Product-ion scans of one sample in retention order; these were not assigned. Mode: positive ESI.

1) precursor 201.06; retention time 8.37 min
strong (>30%): 159.9593 182.9318
medium (5-30%): 80.8773 82.9697 95.1311 109.0623 111.0078 112.0116 113.9806 129.0499 130.0967 139.9048 151.0279 155.0872 155.8305 159.0094 164.1508 165.0959 168.8995 172.9487 184.0157 186.1461

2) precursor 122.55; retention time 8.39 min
strong (>30%): 95.0794 104.9153
medium (5-30%): 59.0000 77.0000 79.0341 81.8752 102.0833

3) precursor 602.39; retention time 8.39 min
strong (>30%): 454.7787 469.1934 472.8084 526.9975 584.3549
medium (5-30%): 287.9755 320.1940 326.9491 428.2245 458.9171 467.9288 471.4008 474.0244 489.8840 528.0362 530.1572 556.5864 563.2185
weak (<5%): 273.0396

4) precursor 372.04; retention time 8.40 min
strong (>30%): 146.9223 259.0696 330.9914 353.1034 354.1302 355.1070
medium (5-30%): 111.1064 129.0573 219.2102 221.0020 290.3112 293.3077 344.1226 344.9211 361.0112
weak (<5%): 227.2878 229.2141 240.9080

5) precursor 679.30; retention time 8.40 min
strong (>30%): 386.4329 451.1500 496.1817 496.8178 514.3217 556.7265 595.7766 660.5924
medium (5-30%): 284.0791 290.0394 319.1400 391.3885 494.2405 501.1589 547.8693 558.5717 616.2656 635.0832 661.3387 663.3080 669.3030 670.4909

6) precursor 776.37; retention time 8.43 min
strong (>30%): 657.2510 758.2946
medium (5-30%): 385.1984 410.9783 438.9284 456.9611 512.2947 542.0552 544.1459 568.1833 586.0648 611.2886 639.5599 740.5414
weak (<5%): 669.2007

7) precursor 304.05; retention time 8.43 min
strong (>30%): 262.9238
medium (5-30%): 259.1411 268.0474 280.7295 285.1965 285.9483 286.9435
weak (<5%): 205.2365 258.2505 269.2558 271.2007

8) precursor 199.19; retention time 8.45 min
strong (>30%): 157.9682
medium (5-30%): 82.9945 83.8826 97.0318 97.8632 108.0377 110.9828 181.0717 190.0388
weak (<5%): 81.0463 114.1386 122.0791 163.1316

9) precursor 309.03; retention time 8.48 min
strong (>30%): 263.0157 267.9507 291.1217
medium (5-30%): 179.0996 201.1599 245.9723 248.8300 251.3184 253.0119 255.1678 270.7171 285.9948 290.3088 299.9987
weak (<5%): 236.2313 266.9154 272.9031

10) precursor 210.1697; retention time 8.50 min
strong (>30%): 193.0014
medium (5-30%): 154.0083 181.9715 192.0647 194.1384 195.0847

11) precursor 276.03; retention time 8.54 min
strong (>30%): 234.8325
medium (5-30%): 145.8916 194.2001 234.0771 257.2015 258.0773
weak (<5%): 119.0335 197.1364 230.2225 240.2285 245.0042

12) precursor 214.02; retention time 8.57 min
strong (>30%): 158.0521 172.8869 196.1964
medium (5-30%): 81.0610 87.9800 93.9500 94.9338 119.1094 132.0769 154.1340 161.2046 163.0677 167.8744 171.0629 172.0985 177.9326 181.8154 184.0089 185.0392 195.1539 197.1591 199.2251

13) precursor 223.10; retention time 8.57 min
strong (>30%): 176.9454
medium (5-30%): 177.9445 205.0308 207.1237
weak (<5%): 146.9353

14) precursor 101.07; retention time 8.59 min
strong (>30%): 58.9748
medium (5-30%): 72.9190 83.9655

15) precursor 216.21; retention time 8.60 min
strong (>30%): 171.1990 174.9144 197.9203 199.0508
medium (5-30%): 141.1316 146.1717 170.0877 173.9230 183.9296 192.8149 201.1891 216.2102
weak (<5%): 80.9970 131.8718

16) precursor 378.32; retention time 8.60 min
strong (>30%): 145.1565 288.9926 361.1089
medium (5-30%): 216.8085 226.9221 233.1841 270.8038 305.9113 316.1206 332.2647 340.0922 342.9805

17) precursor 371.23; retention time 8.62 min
strong (>30%): 132.9754 176.9930 265.0341 283.1447 327.1621
medium (5-30%): 130.8708 220.9575 239.0305 240.0422 259.0088 325.1667 353.1402
weak (<5%): 147.0684

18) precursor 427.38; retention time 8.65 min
strong (>30%): 268.9609 286.9022
medium (5-30%): 128.9299 310.6976 313.1693 314.3047 325.3435 338.2382 389.1683 390.9772 405.6853 409.2359
weak (<5%): 293.1394

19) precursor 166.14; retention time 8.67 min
strong (>30%): 124.1400 124.9875 149.0061
medium (5-30%): 107.0130 120.0581 120.9773 148.0408
weak (<5%): 136.1800

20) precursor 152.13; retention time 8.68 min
strong (>30%): 107.9671 130.8803 134.0260 135.0746
medium (5-30%): 89.0346 89.8921 95.0790 105.1384 106.9703 109.9886 117.0030 124.0945 124.9034 128.9616 143.1401
weak (<5%): 125.9916

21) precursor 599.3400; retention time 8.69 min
strong (>30%): 397.1807 486.0834 510.1553 589.7422
medium (5-30%): 284.1990 369.1115 395.2859 401.2430 409.3822 468.1169 482.4139 492.1147 512.3973 519.7405 527.2820 552.8979 563.5104 564.6147 566.9688 580.9235
weak (<5%): 457.2062

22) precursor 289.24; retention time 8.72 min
strong (>30%): 144.9415 159.0893 244.2320 247.8497 265.9224 267.3317 271.2085
medium (5-30%): 106.9891 138.1267 172.1652 174.8741 205.0355 206.9600 220.8635 225.0939 229.1968 232.1679 233.2061 243.0898 244.9912 247.2222 272.2026

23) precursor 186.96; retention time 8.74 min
strong (>30%): 142.9453 145.8932
medium (5-30%): 114.8576 137.1174 141.1445 154.9595 163.8318 169.0368 170.0309
weak (<5%): 80.8736 129.9998

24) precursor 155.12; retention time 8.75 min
strong (>30%): 72.9238 113.8700 133.8517 137.0820
medium (5-30%): 94.9952 108.9174 111.0241 122.9084 124.9103 127.0186 146.0591
weak (<5%): 109.9023

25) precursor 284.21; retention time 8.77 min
strong (>30%): 267.2239
medium (5-30%): 239.1551 243.0088 248.7178 261.8735 275.3247

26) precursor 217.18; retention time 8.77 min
strong (>30%): 127.0729 144.9691 154.8896 170.9638 172.1788 199.0992
medium (5-30%): 80.9812 168.1162 173.0454 174.8569 175.9281 181.0609 187.8133 199.7763
weak (<5%): 120.8341 124.9242 161.0303

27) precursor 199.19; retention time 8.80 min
strong (>30%): 157.9293
medium (5-30%): 82.9452 84.0018 97.9923 107.9874 111.0709 181.0699
weak (<5%): 96.9480 149.1230 163.1346

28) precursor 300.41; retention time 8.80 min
strong (>30%): 213.0311 259.0213 282.2199 283.0875
medium (5-30%): 164.9059 187.1397 188.0574 201.1287 207.0827 210.1628 240.1126 244.0763 254.0238 254.7919 257.0307 257.7798 259.7644 263.8808 269.2013 284.1284 291.1131 292.2016

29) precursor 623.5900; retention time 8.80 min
strong (>30%): 299.1029 458.4531 475.0562 495.1691 506.1987 588.5329 591.1746 605.1836 606.5377
medium (5-30%): 363.2901 377.2033 413.4178 533.8997 564.0543 576.8813 586.9025

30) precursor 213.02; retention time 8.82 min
strong (>30%): 166.8161 195.0142
medium (5-30%): 87.9534 94.0234 108.9482 119.0487 163.0792 170.1044 171.7996 194.1598
weak (<5%): 150.8182 181.0819 196.1849

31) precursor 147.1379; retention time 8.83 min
strong (>30%): 135.9275 138.0689
medium (5-30%): 76.9754 88.9550 104.9396 105.8544 110.9276 119.0500 119.9547 127.0788 129.0374
weak (<5%): 60.0306 84.9640

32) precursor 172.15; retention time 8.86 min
strong (>30%): 88.9008 89.9450 125.8715
medium (5-30%): 71.9840 116.0454 129.0340 130.0475 130.9948 144.0180 151.1084 154.0037 154.9081 160.1684
weak (<5%): 137.0731

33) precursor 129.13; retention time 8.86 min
strong (>30%): 83.0188 110.9155 119.9933
medium (5-30%): 68.9751 70.0283 70.9470 71.9007 73.0049 83.9565 87.0307 101.0045 111.9210 118.0721
weak (<5%): 118.8353

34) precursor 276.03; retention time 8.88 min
strong (>30%): 234.8475 258.9597
medium (5-30%): 204.0818 216.1178 231.0076 234.0819 240.8962 255.0580 258.1775
weak (<5%): 135.1191 176.0335 193.0678 214.9531 252.7354 257.2458

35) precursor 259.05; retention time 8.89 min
strong (>30%): 212.8424 217.9400 241.0422
medium (5-30%): 113.0288 182.9839 202.2375 212.2572
weak (<5%): 164.9403

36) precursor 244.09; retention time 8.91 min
strong (>30%): 199.1643 202.9934
medium (5-30%): 200.1704 216.0561 226.1349 226.9484
weak (<5%): 172.0338

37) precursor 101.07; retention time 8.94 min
strong (>30%): 58.9474 73.0223 83.0663
medium (5-30%): 74.0168

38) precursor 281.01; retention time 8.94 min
strong (>30%): 234.9649 253.0936 263.1529
medium (5-30%): 109.1182 135.0694 167.0010 194.9026 199.9143 200.9734 206.7767 210.2525 221.2262 236.9745 239.2490 239.9832 249.0872 252.2349 258.0090 260.0147 262.3225 264.0333 266.1655

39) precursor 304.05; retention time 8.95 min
strong (>30%): 262.8214
medium (5-30%): 173.1656 188.8682 243.0372 245.1077 257.9284 259.0974 260.1512 269.1523 285.2999 286.2973
weak (<5%): 218.7711

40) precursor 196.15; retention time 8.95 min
strong (>30%): 154.8732 161.0577 178.0662 178.9345
medium (5-30%): 81.0127 94.9023 98.0780 133.1124 137.0065 149.9503 151.1750 151.9532 153.9609 159.8760 168.1246 184.2122
weak (<5%): 92.9509 133.9494 140.0815

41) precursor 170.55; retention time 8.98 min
strong (>30%): 88.9214
medium (5-30%): 71.8942 149.9605 153.0336

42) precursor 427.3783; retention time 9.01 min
strong (>30%): 269.0763 287.1848
medium (5-30%): 129.0138 233.2561 301.1240 354.9750 358.9784 362.7216 386.1042 387.7300 391.0279 408.9969 409.8853

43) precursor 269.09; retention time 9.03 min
strong (>30%): 251.1310
medium (5-30%): 140.0088 186.9445 210.2675 210.8492 223.1141 224.9066 226.1782 228.0051 237.0589 243.8895 252.0169

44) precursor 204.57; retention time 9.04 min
strong (>30%): 186.9457
medium (5-30%): 81.9979 121.8482 130.9111 161.0847 162.0571 162.9769 163.9964 177.0338 180.9076 182.0637 186.1705 189.0553
weak (<5%): 99.9139 155.0308 159.1758 159.9295 178.1793

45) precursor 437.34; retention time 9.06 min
strong (>30%): 391.1031 392.0029
medium (5-30%): 400.9611
weak (<5%): 149.9428 393.3601

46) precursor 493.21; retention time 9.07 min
strong (>30%): 247.1350 440.0702
medium (5-30%): 201.1571 229.0978 265.9579 309.2170 351.8005 374.9939 456.9370 463.0880 475.1642
weak (<5%): 174.8701 185.1659 415.1633 422.2567 435.3373

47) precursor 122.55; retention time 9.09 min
strong (>30%): 95.0846
medium (5-30%): 79.0381 79.9614 103.9972 104.8557 105.9752
weak (<5%): 80.8724

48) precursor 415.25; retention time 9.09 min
strong (>30%): 132.9876 176.9781 221.0537 327.1524 371.1740
medium (5-30%): 175.0203 239.1446 265.0985 283.1264 302.0068 309.1550 352.8961 369.1490 393.3832 397.1832 410.0835
weak (<5%): 321.1949 370.1088 405.7067

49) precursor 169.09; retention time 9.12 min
strong (>30%): 110.9096 123.0060 150.9484
medium (5-30%): 108.9418 127.0068 133.0089
weak (<5%): 152.0956

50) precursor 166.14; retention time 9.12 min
strong (>30%): 119.9731 124.8598 148.0798 149.0228
medium (5-30%): 84.0034 95.9635 112.0345 120.9398 123.9754 127.9966 129.9818 136.8926 138.0730 151.0240
weak (<5%): 110.1083

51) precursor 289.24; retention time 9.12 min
strong (>30%): 247.8456 271.1177
medium (5-30%): 107.0464 194.1269 212.9875 215.0641 226.0728 229.2087 233.2025 242.9461 245.1989 272.2268
weak (<5%): 220.9697

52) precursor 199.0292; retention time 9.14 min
strong (>30%): 68.9185 80.9397 82.9343 94.9477 96.9325 106.9965 110.9488 121.0006 157.9000
medium (5-30%): 67.0224 72.0251 79.0066 85.9070 92.9870 98.0129 99.9484 113.9815 124.9568 128.1162 135.1536 180.1015 181.0893

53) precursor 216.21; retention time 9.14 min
strong (>30%): 174.9895 197.8819 199.0347
medium (5-30%): 156.0368 169.9121 173.9531 180.9637 186.1277 195.2463 201.9191
weak (<5%): 168.0651

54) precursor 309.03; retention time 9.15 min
strong (>30%): 263.0490 268.0601 290.0624 291.0221
medium (5-30%): 144.8154 169.1350 174.0798 208.2033 219.0993 227.1455 237.0697 245.3069 247.2856 255.1479 255.7546 268.9640 280.7296 281.2847 282.2205 285.7813 289.0669 292.0721

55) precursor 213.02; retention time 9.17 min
strong (>30%): 166.8786 195.0381
medium (5-30%): 88.0710 107.0542 119.0351 163.1716 171.9641
weak (<5%): 135.0866 168.0562 180.9711

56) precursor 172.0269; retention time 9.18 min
strong (>30%): 131.8499
medium (5-30%): 154.9931 156.0728
weak (<5%): 89.0123

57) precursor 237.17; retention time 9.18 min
strong (>30%): 102.9488 160.9514 179.0949 195.8556 219.1470
medium (5-30%): 100.9293 116.9219 121.1153 177.0967 191.0591 195.0985 200.8812 209.1106 220.0081

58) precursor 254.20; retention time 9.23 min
strong (>30%): 237.0444
medium (5-30%): 193.8984 197.1662 209.0342 210.0399 212.9159 218.7668 230.8207 233.0298 236.1102

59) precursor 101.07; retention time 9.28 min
strong (>30%): 59.8315
medium (5-30%): 58.8779 82.9159

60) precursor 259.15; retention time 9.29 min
strong (>30%): 164.9653 213.1078 217.9910 241.1336
medium (5-30%): 145.0516 192.1319 197.0866 199.8620 200.8917 202.2445 205.2312 228.8019 231.0160 235.8463 238.0773 242.0844 244.2271
weak (<5%): 107.0194

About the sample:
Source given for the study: sea water
Acquired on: TSQ Vantage (Thermo Scientific)
Material: surface seawater
Setting: coastal bay, surface water
Method: reverse phase LC, TSQ Vantage SRM, ESI
Data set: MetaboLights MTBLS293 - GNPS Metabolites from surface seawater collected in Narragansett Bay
